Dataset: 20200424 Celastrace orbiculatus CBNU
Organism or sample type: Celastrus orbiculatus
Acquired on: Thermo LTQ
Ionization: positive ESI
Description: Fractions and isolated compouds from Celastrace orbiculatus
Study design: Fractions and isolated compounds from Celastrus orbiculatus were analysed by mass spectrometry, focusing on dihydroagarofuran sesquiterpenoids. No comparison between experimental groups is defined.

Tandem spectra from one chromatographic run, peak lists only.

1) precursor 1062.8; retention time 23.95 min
mz,intensity
449.4,3
621.7,2
639.6,5
657.4,10
941.8,3
959.6,17
977.1,7
977.8,100
995.7,24
1044.7,74

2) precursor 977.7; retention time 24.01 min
mz,intensity
325.4,4
339.2,6
369.4,5
385.2,4
387.4,8
419.5,3
433.2,8
437.3,2
451.3,4
455.6,2
469.5,5
479.3,4
511.3,2
547.6,7
577.8,4
585.5,4
595.7,2
603.6,17
604.5,2
621.6,42
639.5,100
657.6,19
835.7,3
905.4,3
923.7,9
924.4,2
941.6,21
959.7,80

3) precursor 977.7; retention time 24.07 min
mz,intensity
369.3,5
371.3,3
387.4,4
413.5,3
421.3,3
437.4,3
443.4,3
455.2,3
461.5,3
479.5,4
497.5,6
515.3,3
577.6,9
585.5,9
595.6,7
603.5,23
621.6,60
629.4,3
639.6,100
641.6,4
657.6,20
707.7,7
817.5,3
923.8,7
933.8,3
941.7,37
959.2,5
959.8,96

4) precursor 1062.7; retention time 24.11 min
mz,intensity
461.4,2
639.5,5
657.6,11
941.7,3
959.8,16
977.7,100
995.7,20
1044.7,83

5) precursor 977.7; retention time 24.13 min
mz,intensity
313.5,3
343.5,3
349.5,3
369.2,3
387.4,5
389.6,3
479.4,5
497.5,10
541.4,2
559.7,6
577.6,9
585.5,6
595.5,9
603.6,19
621.6,49
623.6,2
639.6,88
641.5,5
657.6,14
707.8,4
751.6,2
923.8,12
941.8,26
959.7,100

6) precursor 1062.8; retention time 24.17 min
mz,intensity
461.4,2
621.6,2
639.6,5
657.5,11
941.8,3
959.7,14
977.7,100
995.6,21
1044.6,84

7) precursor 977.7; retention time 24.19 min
mz,intensity
331.3,2
349.3,2
369.4,4
387.3,5
461.5,3
479.4,7
497.4,9
515.4,2
559.6,3
577.5,3
585.6,6
595.6,7
603.5,12
621.6,42
623.6,4
639.6,100
657.6,19
707.6,4
923.6,7
933.6,3
941.7,31
959.7,75

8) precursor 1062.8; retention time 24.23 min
mz,intensity
461.4,2
621.5,2
639.6,4
657.5,9
941.7,2
959.7,14
977.7,100
995.7,20
1044.7,75

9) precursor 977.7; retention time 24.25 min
mz,intensity
331.3,3
351.3,2
387.3,5
389.4,3
431.4,2
453.4,2
455.3,3
479.4,5
497.4,5
511.4,3
515.7,2
559.6,4
577.7,10
585.5,8
595.6,5
603.6,26
621.5,61
639.6,80
657.5,21
669.5,2
695.5,3
707.5,3
897.8,2
905.7,3
923.8,11
941.7,27
959.8,100

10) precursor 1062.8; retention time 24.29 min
mz,intensity
461.5,3
639.6,5
657.6,10
941.8,3
959.7,14
977.7,100
995.6,23
1044.7,87

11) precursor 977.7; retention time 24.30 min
mz,intensity
349.3,2
353.3,3
369.3,7
387.3,3
405.4,3
451.4,4
471.5,3
479.5,4
497.4,6
515.6,3
559.5,6
561.6,2
577.6,10
585.6,6
595.6,13
603.6,27
621.5,56
639.5,100
641.6,3
651.2,2
657.7,17
669.5,3
707.6,13
817.6,3
923.8,16
941.8,28
959.2,3
959.8,90

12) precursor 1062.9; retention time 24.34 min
mz,intensity
461.4,2
639.5,4
657.5,10
941.8,2
959.7,15
977.7,100
995.6,22
1044.7,72

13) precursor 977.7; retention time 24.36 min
mz,intensity
329.3,3
331.3,2
369.4,5
381.3,2
387.4,5
389.2,3
413.3,4
443.4,2
453.5,3
479.3,3
497.4,8
547.5,4
559.5,4
577.7,11
585.7,9
595.6,13
603.6,19
621.6,48
623.6,3
639.6,100
657.6,27
667.8,2
669.6,2
707.8,3
831.8,3
923.8,11
941.8,26
959.8,99

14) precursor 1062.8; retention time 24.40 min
mz,intensity
461.3,2
639.6,5
657.6,10
941.6,3
959.7,14
977.7,100
995.7,21
1044.7,76

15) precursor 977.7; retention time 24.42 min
mz,intensity
303.2,4
331.3,4
349.3,4
351.2,2
369.3,5
387.0,2
387.6,4
389.4,3
455.3,3
479.6,5
497.4,7
559.5,4
577.6,10
585.6,4
595.6,8
603.6,22
621.6,46
623.5,2
639.6,90
657.6,16
707.7,2
923.8,11
941.7,30
959.8,100

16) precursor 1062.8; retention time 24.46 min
mz,intensity
461.4,2
621.6,2
639.6,4
657.5,10
959.7,15
977.8,100
995.6,19
1044.6,82

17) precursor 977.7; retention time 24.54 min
mz,intensity
313.3,3
349.5,3
369.4,4
373.4,2
387.4,4
389.5,3
405.3,3
431.5,5
435.6,2
453.4,2
479.3,3
497.5,7
513.3,3
529.5,3
541.3,2
559.5,4
577.6,5
585.4,7
595.5,7
603.6,21
621.6,61
639.5,93
641.7,3
657.7,18
707.6,3
923.8,6
941.8,23
959.7,100
